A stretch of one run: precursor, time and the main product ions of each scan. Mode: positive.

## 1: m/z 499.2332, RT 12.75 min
Vs (>60%):
123.0375; 181.0763; 255.1100
S (25-60%):
237.1022; 235.1222; 223.0856; 295.1394; 209.0708; 197.0706; 497.2540; 195.0913; 497.2136; 193.0755; 253.0954; 121.0572; 137.0516; 183.0562
M (5-25%):
499.2304

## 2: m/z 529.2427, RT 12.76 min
Vs (>60%):
123.0371; 209.0710
S (25-60%):
181.0761; 197.0720; 267.1093; 255.1103; 137.0524; 195.0911; 237.1022; 193.0767
M (5-25%):
283.1032; 329.1459; 271.1047; 295.1403; 323.1353; 211.0868; 179.0606; 527.2546

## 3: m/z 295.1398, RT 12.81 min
Vs (>60%):
237.1003; 179.0608
S (25-60%):
295.1390; 293.1241
M (5-25%):
195.0918; 235.1219; 235.0858; 123.0362; 221.1057; 293.1607; 137.0504; 179.0957; 223.0868; 191.1005; 249.1010; 207.0928; 180.0634; 275.1456

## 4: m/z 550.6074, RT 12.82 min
Vs (>60%):
550.6074
M (5-25%):
123.0373; 137.0517; 197.0722; 237.0986; 195.0921
W (<5%):
193.0748; 255.1107; 295.1407; 298.3366; 181.0765; 271.1060; 211.0871; 209.0703; 307.1415; 309.1551; 251.1165; 179.0614

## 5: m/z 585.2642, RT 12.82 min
Vs (>60%):
329.1427; 123.0370; 209.0707; 255.1102
S (25-60%):
181.0753; 197.0711; 341.1433; 267.1076; 237.1014; 295.1410; 195.0917; 223.0853; 311.1336; 137.0524; 313.1496; 253.0949; 325.1512; 583.2774

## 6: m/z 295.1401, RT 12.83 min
Vs (>60%):
179.0618; 237.0989
S (25-60%):
195.0920; 235.0817; 295.1386; 123.0372
M (5-25%):
293.1266; 223.0873; 238.1025; 235.1217; 221.1048; 207.0892; 293.1596; 183.0536; 180.1028; 121.0594; 163.0649; 193.0783

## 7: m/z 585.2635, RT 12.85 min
Vs (>60%):
329.1443; 209.0696; 181.0758; 123.0374
S (25-60%):
197.0725; 255.1092; 195.0912; 311.1343; 237.0986; 341.1452; 313.1489; 137.0522; 295.1408; 323.1328; 223.0865; 267.1082; 583.2859; 239.0789

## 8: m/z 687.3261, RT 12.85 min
Vs (>60%):
329.1447; 123.0368
S (25-60%):
255.1100; 197.0705; 137.0521; 181.0773; 209.0704; 685.4098; 237.1012; 381.1734; 385.1678; 341.1441; 311.1343; 195.0912; 369.1722; 387.1822; 295.1384; 313.1494

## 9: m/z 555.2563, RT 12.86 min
Vs (>60%):
123.0371; 181.0766; 209.0713; 195.0924
S (25-60%):
197.0712; 237.1028; 223.0865; 137.0525; 255.1099; 552.6146; 251.1143; 295.1402; 295.1043; 193.0752; 253.0958; 555.2593; 553.2720; 311.1333

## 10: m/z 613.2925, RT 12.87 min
Vs (>60%):
329.1460; 123.0369; 237.1023; 209.0692; 255.1105; 181.0763
S (25-60%):
137.0513; 295.1408; 195.0920; 197.0709; 313.1504; 311.1344; 183.0562; 223.0848; 193.0767; 325.1484; 309.1202; 323.1357

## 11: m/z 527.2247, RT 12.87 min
Vs (>60%):
209.0699; 123.0372
S (25-60%):
223.0865; 181.0764; 267.1105; 197.0707; 255.1116; 295.1390; 329.1457; 237.1010; 137.0523; 279.1099; 221.1060; 193.0767; 195.0910; 325.1496; 323.1324; 525.2424

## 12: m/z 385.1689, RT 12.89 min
Vs (>60%):
255.1117; 123.0374
S (25-60%):
183.0570; 137.0525
M (5-25%):
181.0792; 237.1013; 121.0578; 197.0695; 223.0858; 383.1908; 179.0612; 225.0672; 256.1135; 125.0162; 138.0592; 295.1427; 209.0693; 177.0834

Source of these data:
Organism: Homo sapiens
MS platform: maXis
Preparation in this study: Dry fecal swabs extracted with 90% ethanol, resuspended in 50% methanol; internal standards sulfonamides; C18 reverse-phase UHPLC, Bruker maXis Impact HD, positive ESI.
This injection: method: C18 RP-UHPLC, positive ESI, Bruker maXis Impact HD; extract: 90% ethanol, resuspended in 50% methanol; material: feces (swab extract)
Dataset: feeding study
Repository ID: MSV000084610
